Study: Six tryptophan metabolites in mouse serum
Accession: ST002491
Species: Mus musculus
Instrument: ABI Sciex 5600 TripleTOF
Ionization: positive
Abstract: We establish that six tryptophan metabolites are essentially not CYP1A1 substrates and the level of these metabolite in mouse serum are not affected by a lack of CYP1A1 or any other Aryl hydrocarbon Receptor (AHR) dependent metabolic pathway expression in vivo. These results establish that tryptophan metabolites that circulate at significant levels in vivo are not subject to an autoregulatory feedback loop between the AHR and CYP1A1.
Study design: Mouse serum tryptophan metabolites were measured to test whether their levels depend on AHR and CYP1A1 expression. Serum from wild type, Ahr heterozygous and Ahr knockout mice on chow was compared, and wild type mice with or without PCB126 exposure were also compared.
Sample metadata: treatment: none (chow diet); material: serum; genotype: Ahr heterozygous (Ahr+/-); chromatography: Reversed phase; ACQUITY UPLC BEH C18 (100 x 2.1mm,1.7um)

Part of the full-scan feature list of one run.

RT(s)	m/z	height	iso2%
764	394.2919	2.0e3	-
767	560.3312	1.2e4	11
767	415.2105	9.0e3	-
767	584.3315	9.0e3	-
767	582.3124	4.1e3	-
767	241.1792	2.6e3	-
767	534.3171	2.6e3	-
767	542.3200	2.4e3	-
767	311.1828	2.0e3	-
772	378.2395	1.3e4	-
772	323.1458	2.1e3	-
774	339.2140	7.9e3	-
774	299.2213	4.8e3	-
782	832.5774	1.4e4	-
782	295.1884	2.1e3	-
785	415.2102	1.0e5	4
785	437.1927	7.3e4	5
785	460.2684	3.2e4	-
785	432.2367	1.3e4	-
785	629.3618	2.1e3	-
787	588.3628	5.7e3	-
790	195.1004	2.8e3	-
790	516.3050	2.6e3	-
790	307.2620	2.1e3	-
793	412.7760	2.7e3	-
795	492.3062	4.4e3	-
795	797.5949	1.9e3	-
795	870.8224	1.8e3	-
798	353.2279	4.6e3	-
798	814.5567	2.4e3	-
798	660.3100	1.8e3	-
800	257.1738	4.0e3	-
800	337.2344	3.0e3	-
800	835.5955	2.8e3	-
803	380.2547	6.2e4	-
803	421.7626	3.9e3	-
803	838.6200	3.6e3	-
806	468.3068	9.4e4	-
806	490.2876	1.2e4	-
806	422.7618	2.3e3	-
806	774.5928	2.0e3	-
806	812.6647	1.9e3	-
806	524.3667	1.9e3	-
808	542.3215	7.7e5	6
808	564.3032	6.2e4	-
808	500.2746	3.2e4	-
808	797.5864	2.2e3	-
811	566.3186	1.1e4	-
811	815.0586	3.5e3	-
811	753.4906	2.6e3	-
811	568.8801	2.3e3	-
811	337.1665	1.8e3	-
813	518.3213	9.2e4	-
813	382.2699	2.5e4	-
813	540.3029	1.0e4	-
813	798.0887	4.3e3	-
813	507.3603	2.4e3	-
813	422.2640	2.3e3	-
813	530.3214	2.2e3	-
813	785.0933	2.2e3	-
813	818.5882	2.0e3	-
816	836.6109	1.1e4	-
816	784.1026	3.1e3	-
816	775.5950	2.1e3	-
816	778.5661	2.0e3	-
816	413.2788	2.0e3	-
819	494.3223	5.7e5	-
819	495.3265	4.0e5	1
819	810.5965	1.6e5	-
819	516.3042	5.6e4	-
819	768.5501	3.3e3	-
821	787.6002	6.7e5	-
821	889.6947	3.6e3	-
821	894.9896	2.6e3	-
821	772.6163	2.4e3	-
824	800.6114	3.5e3	-
824	818.8513	2.5e3	-
824	826.5593	2.1e3	-
826	548.2733	5.4e3	-
826	694.4293	3.4e3	-
826	815.6197	3.3e3	-
826	797.6215	2.0e3	-
829	568.3368	1.9e6	-
829	569.3403	1.2e6	-
829	526.2907	1.2e5	6
829	590.3197	8.9e4	-
829	312.6323	9.9e3	-
829	671.4366	3.2e3	-
829	705.4254	2.8e3	-
829	706.9271	2.6e3	-
831	544.3373	1.3e6	6
831	502.2904	1.2e5	-
831	566.3188	6.3e4	-
831	482.3220	4.6e4	-
831	478.2910	2.4e4	-
831	560.2946	4.1e3	-
831	693.4309	3.2e3	-
831	484.3319	3.1e3	-
831	291.6418	2.4e3	-
831	673.4494	2.3e3	-
834	520.3367	2.6e6	6
834	526.9550	1.2e4	-
834	588.3718	1.1e4	-
834	518.6895	9.4e3	-
834	527.9666	6.0e3	-
837	542.3185	9.9e4	-
837	548.2973	1.5e4	-
837	288.6327	7.8e3	-
837	681.4261	4.9e3	-
837	539.3115	4.4e3	-
837	799.6647	4.3e3	-
837	289.6315	3.6e3	-
837	744.5517	3.1e3	-
837	279.6460	2.4e3	-
839	833.5810	5.9e3	-
839	796.6159	3.1e3	-
839	769.5494	2.7e3	-
839	763.6024	2.7e3	-
839	574.3746	2.4e3	-
839	827.0575	2.0e3	-
842	571.3561	4.4e4	-
842	795.7398	3.3e3	-
842	798.0902	2.1e3	-
842	815.0684	2.0e3	-
842	700.4605	2.0e3	-
842	607.3794	1.8e3	-
844	508.3375	5.4e4	-
844	454.2911	1.2e4	-
844	327.2317	1.1e4	-
844	869.5758	3.1e3	-
847	496.3368	1.2e6	4
847	518.3188	8.4e4	-
847	669.9291	5.0e3	-
847	421.7594	4.3e3	-
847	297.1457	3.9e3	-
847	766.4902	3.7e3	-
847	677.9513	2.3e3	-
847	660.4408	2.3e3	-
850	506.3587	6.3e3	-
850	480.3393	6.0e3	-
850	824.6106	5.1e3	-
850	894.9935	3.1e3	-
850	680.4355	2.9e3	-
850	681.4360	2.7e3	-
850	825.5521	2.2e3	-
850	785.1099	2.0e3	-
850	760.5770	2.0e3	-
850	821.0767	1.9e3	-
852	787.5995	8.4e5	-
852	786.5969	7.5e5	-
852	808.5776	4.9e4	-
852	836.6115	1.3e4	-
852	812.6659	3.6e3	-
852	814.5554	2.8e3	-
852	890.6920	2.8e3	-
852	655.9354	2.2e3	-
855	546.3525	7.0e5	-
855	547.3557	5.3e5	-
855	568.3345	6.0e4	-
855	694.9394	3.3e3	-
857	454.2899	5.7e4	-
857	869.7639	8.1e3	-
857	276.6309	6.6e3	-
857	277.6294	3.7e3	-
860	496.3363	2.8e6	6
860	991.6648	2.3e6	-
860	993.6707	1.2e6	-
860	518.3181	8.6e4	-
860	562.8313	1.0e4	-
860	503.8113	3.1e3	-
863	917.5924	4.5e3	-
863	399.2501	3.4e3	-
863	670.4253	2.5e3	-
865	421.2316	3.7e3	-
865	802.6209	2.3e3	-
865	800.6709	1.9e3	-
868	810.5955	1.2e5	-
868	808.5785	6.6e4	-
868	395.2191	8.6e3	-
868	811.6594	5.0e3	-
868	663.4458	2.3e3	-
870	788.6021	1.9e5	-
873	540.3621	1.0e4	-
873	682.4314	5.3e3	-
873	889.6895	3.1e3	-
873	673.4487	2.0e3	-
875	522.3525	2.2e6	6
875	544.3344	1.0e5	-
875	480.3061	3.3e4	-
875	550.3134	1.6e4	-
875	289.6402	1.0e4	-
875	520.6981	9.6e3	-
875	528.9839	8.5e3	-
875	590.5162	7.5e3	-
878	438.2964	6.7e3	-
878	280.6527	3.5e3	-
878	291.1380	2.4e3	-
878	676.4570	2.2e3	-
878	665.4366	1.9e3	-
881	572.3694	1.1e4	-
881	504.3402	9.0e3	-
881	784.0882	4.4e3	-
881	800.6609	2.5e3	-
881	772.6200	1.9e3	-
881	641.4358	1.8e3	-
883	720.5837	2.4e3	-
883	618.9189	2.2e3	-
883	662.9415	2.1e3	-
886	870.8185	4.4e3	-
886	785.6520	2.9e3	-
886	621.4000	2.4e3	-
888	795.7418	3.8e3	-
888	839.6241	2.2e3	-
888	580.3566	2.1e3	-
888	806.5732	1.9e3	-
891	421.7611	5.0e3	-
891	773.6311	2.1e3	-
891	776.5473	1.8e3	-
894	814.5567	3.5e3	-
894	695.4425	2.8e3	-
894	798.0888	2.7e3	-
894	813.6688	2.2e3	-
896	548.3679	8.1e4	-
896	464.3097	3.4e3	-
896	828.0643	3.2e3	-
896	507.3599	3.0e3	-
896	337.1650	2.3e3	-
896	691.9656	2.2e3	-
896	716.4560	2.1e3	-
896	894.9872	1.8e3	-
899	510.3527	2.7e5	4
899	508.3731	3.5e4	-
899	532.3342	2.5e4	-
899	594.3739	4.3e3	-
899	676.4372	3.9e3	-
899	820.6148	2.7e3	-
899	810.0872	2.3e3	-
899	597.4064	1.9e3	-
901	812.6843	2.2e3	-
901	818.8474	1.8e3	-
901	796.7463	1.8e3	-
904	422.2642	3.6e3	-
904	422.7611	3.5e3	-
904	785.6419	3.1e3	-
904	827.5583	2.9e3	-
907	797.6166	3.0e3	-
907	787.6669	3.0e3	-
907	816.0554	2.6e3	-
907	775.5969	2.4e3	-
907	826.5497	1.8e3	-
909	787.6001	8.3e5	-
909	814.6170	8.8e3	-
909	797.5846	3.0e3	-
909	754.5658	1.9e3	-
909	825.6078	1.8e3	-
909	790.5086	1.7e3	-
914	536.3689	2.2e4	-
914	810.1007	1.8e3	-
917	666.4302	6.9e3	-
917	876.5632	3.7e3	-
917	558.3506	2.8e3	-
917	798.6101	2.4e3	-
920	832.5776	9.9e3	-
920	784.0959	4.6e3	-
920	763.5986	4.1e3	-
920	752.5511	2.3e3	-
922	786.5970	8.7e5	-
922	808.5779	8.7e4	-
922	283.2622	3.6e4	-
922	265.2517	1.4e4	-
922	837.6149	8.3e3	-
922	835.5972	7.3e3	-
922	380.2085	6.5e3	53
922	790.6101	5.2e3	-
922	339.1810	3.4e3	-
922	858.5915	3.4e3	-
922	812.6668	3.0e3	-
922	381.2074	3.0e3	-
922	824.6091	2.8e3	-
922	764.6118	2.7e3	-
922	871.8713	2.1e3	-
925	794.7295	6.5e3	-
925	769.5563	4.7e3	-
925	818.5917	3.8e3	-
925	247.2399	2.1e3	-
927	524.3686	5.8e5	6
927	546.3500	5.9e4	-
927	482.3217	7.3e3	-
927	531.0108	4.7e3	-
927	548.3585	3.2e3	-
927	770.5468	2.1e3	-
927	760.5750	2.0e3	-
927	678.4586	1.8e3	-
930	809.0822	3.2e3	-
930	413.2779	2.8e3	-
930	683.9434	2.3e3	-
930	773.6175	1.9e3	-
930	784.5811	1.7e3	-
932	815.5569	3.5e3	-
932	820.5991	3.1e3	-
932	870.8260	2.5e3	-
932	776.6071	2.3e3	-
935	814.5584	3.5e3	-
935	795.7376	3.4e3	-
935	815.6203	3.1e3	-
935	785.0910	3.0e3	-
935	744.5521	2.9e3	-
935	660.3097	2.4e3	-
935	806.0787	2.3e3	-
935	397.3339	1.8e3	-
938	762.5964	5.2e3	-
938	747.6041	2.7e3	-
938	825.6054	2.4e3	-
943	784.0807	2.7e3	-
943	429.3141	2.6e3	-
943	423.2598	2.0e3	-
945	550.3831	7.5e3	-
948	482.3221	5.1e4	7
948	311.1621	5.1e3	-
948	504.3054	4.7e3	-
948	291.6461	3.7e3	-
948	945.1189	3.5e3	-
948	684.4406	3.4e3	-
951	524.3688	2.4e6	9
951	546.3507	9.2e4	6
951	552.3296	1.7e4	-
951	592.6588	1.1e4	-
951	522.7021	1.1e4	-
951	814.0105	1.0e4	-
951	531.0120	8.2e3	-
953	290.6479	7.5e3	-
953	506.3583	7.0e3	-
953	281.6604	4.7e3	-
953	808.0285	4.6e3	-
953	627.4658	3.3e3	-
953	312.1630	2.6e3	-
956	683.4420	6.7e3	-
956	833.6485	1.9e3	-
958	799.6658	3.9e3	-
958	797.6174	3.0e3	-
961	773.6234	2.5e3	-
964	421.7622	4.5e3	-
964	800.6572	2.3e3	-
966	785.6491	3.3e3	-
966	802.6202	2.0e3	-
969	550.3840	7.3e4	7
969	303.2310	2.7e4	-
969	572.3659	9.3e3	-
971	812.6681	5.5e3	-
971	816.0578	3.3e3	-
971	422.7614	2.6e3	-
974	871.8805	2.2e3	-
976	798.0875	2.6e3	-
979	824.6011	2.0e3	-
982	279.2314	4.1e4	-
982	832.5769	4.9e3	-
982	335.1503	3.6e3	-
982	813.6714	2.8e3	-
982	553.4008	2.3e3	-
984	466.3268	4.4e3	-
984	833.6445	2.8e3	-
984	797.5825	2.4e3	-
984	508.3726	2.2e3	-
987	908.5030	3.5e3	-
987	818.5478	2.5e3	-
987	822.0880	1.8e3	-
989	510.3902	2.0e4	-
989	468.3436	5.8e3	-
989	876.5669	2.5e3	-
989	828.5646	2.0e3	-
995	538.3847	8.1e3	-
995	785.6387	2.1e3	-
995	603.5301	1.8e3	-
997	650.4358	1.6e4	15
997	672.4177	5.0e3	-
997	337.2727	4.0e3	-
997	828.0656	1.9e3	-
1000	355.2839	1.5e4	-
1000	377.2657	6.4e3	-
1000	263.2367	4.9e3	-
1000	786.7019	2.6e3	-
1002	801.6143	4.0e3	-
1002	785.1027	2.4e3	-
1005	752.5525	1.9e3	-
1005	771.6064	1.8e3	-
1008	367.1876	1.2e4	-
1008	769.5513	4.2e3	-
1008	858.5996	3.7e3	-
1008	413.2788	3.5e3	-
1008	824.6101	3.3e3	-
1008	876.5611	3.2e3	-
1008	833.5815	3.1e3	-
1008	397.3312	2.7e3	-
1008	326.1613	2.1e3	-
1008	778.5720	2.0e3	-
1008	784.5736	1.8e3	-
1010	815.0612	3.2e3	-
1010	822.6363	2.0e3	-
1013	443.3323	5.0e3	-
1013	821.6118	2.2e3	-
